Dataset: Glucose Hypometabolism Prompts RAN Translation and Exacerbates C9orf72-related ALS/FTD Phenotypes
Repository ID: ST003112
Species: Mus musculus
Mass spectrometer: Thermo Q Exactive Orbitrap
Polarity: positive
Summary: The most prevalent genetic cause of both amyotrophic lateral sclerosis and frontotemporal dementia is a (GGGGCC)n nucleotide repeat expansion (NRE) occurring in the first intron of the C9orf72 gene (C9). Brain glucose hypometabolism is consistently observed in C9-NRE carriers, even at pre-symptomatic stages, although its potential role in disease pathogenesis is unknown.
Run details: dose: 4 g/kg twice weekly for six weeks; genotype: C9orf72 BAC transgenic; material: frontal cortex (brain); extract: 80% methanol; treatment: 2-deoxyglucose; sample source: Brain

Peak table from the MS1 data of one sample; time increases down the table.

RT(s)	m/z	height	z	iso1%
455	309.137	6.9e4	-	-
455	162.112	5.4e4	-	-
455	322.186	4.6e4	-	-
455	385.254	4.4e4	-	-
455	210.112	4.1e4	-	-
455	383.086	2.5e4	-	-
456	189.073	4.7e5	1	7
456	188.127	2.2e5	-	-
456	158.081	1.7e5	-	-
456	455.179	7.1e4	-	-
456	160.108	5.1e4	-	-
456	270.057	4.0e4	-	-
456	235.080	2.7e4	-	-
456	122.071	2.5e4	-	-
457	244.079	3.1e5	-	-
457	204.086	1.2e5	-	-
457	194.022	1.1e5	-	-
457	208.063	6.6e4	-	-
457	250.050	6.1e4	-	-
457	181.096	6.0e4	-	-
457	191.084	5.6e4	-	-
457	265.059	5.0e4	-	-
457	175.107	5.0e4	-	-
457	289.052	4.7e4	-	-
457	218.174	3.6e4	-	-
457	251.138	3.4e4	-	-
457	329.128	3.2e4	-	-
458	104.053	3.5e5	-	-
458	246.094	1.5e5	-	-
458	190.107	1.1e5	-	-
458	308.085	5.5e4	-	-
458	165.102	4.7e4	-	-
458	217.068	4.4e4	-	-
458	122.060	4.4e4	-	-
458	142.041	4.2e4	-	-
458	311.034	4.2e4	-	-
458	117.065	3.8e4	-	-
458	145.133	3.5e4	-	-
458	239.102	3.4e4	-	-
458	405.198	2.7e4	-	-
458	175.086	2.7e4	-	-
458	199.107	2.5e4	-	-
460	224.112	1.4e5	-	-
460	371.150	8.9e4	-	-
460	174.038	5.8e4	-	-
460	173.091	4.7e4	-	-
460	158.012	4.2e4	-	-
460	175.118	3.3e4	-	-
460	167.117	2.5e4	-	-
461	283.139	1.8e5	-	-
461	189.123	1.8e5	-	-
461	227.112	3.7e4	-	-
461	229.118	2.8e4	-	-
461	161.117	2.8e4	-	-
461	163.139	2.5e4	-	-
462	262.981	7.7e4	-	-
462	251.184	5.0e4	-	-
462	179.994	4.8e4	-	-
462	111.091	4.0e4	-	-
462	352.122	3.5e4	-	-
464	168.065	1.5e5	-	-
464	203.102	8.2e4	-	-
464	106.065	5.3e4	-	-
464	195.112	5.0e4	-	-
464	240.065	4.8e4	-	-
464	231.097	3.0e4	-	-
464	304.007	2.8e4	-	-
465	129.102	1.9e5	-	-
465	262.175	9.6e4	-	-
465	448.188	3.2e4	-	-
465	253.179	2.6e4	-	-
466	148.060	1.8e5	-	-
466	173.078	3.2e4	-	-
467	199.038	1.9e5	-	-
467	227.076	1.8e5	-	-
467	329.620	1.6e5	2	35
467	288.202	1.4e5	-	-
467	196.096	1.2e5	-	-
467	148.042	9.6e4	-	-
467	438.173	9.4e4	-	-
467	227.070	8.2e4	2	28
467	205.113	6.2e4	-	-
467	186.075	5.9e4	-	-
467	185.092	4.5e4	-	-
467	143.117	4.4e4	-	-
467	287.094	4.1e4	-	-
467	189.035	3.5e4	-	-
467	416.190	2.9e4	-	-
467	467.077	2.8e4	-	-
469	431.182	2.4e5	-	-
469	198.123	2.3e5	-	-
469	385.074	1.1e5	-	-
469	409.200	7.4e4	-	-
469	326.125	7.2e4	-	-
469	261.180	6.8e4	-	-
469	281.148	4.6e4	-	-
469	244.056	4.6e4	-	-
469	304.174	4.5e4	-	-
469	79.989	4.1e4	-	-
469	212.113	3.2e4	-	-
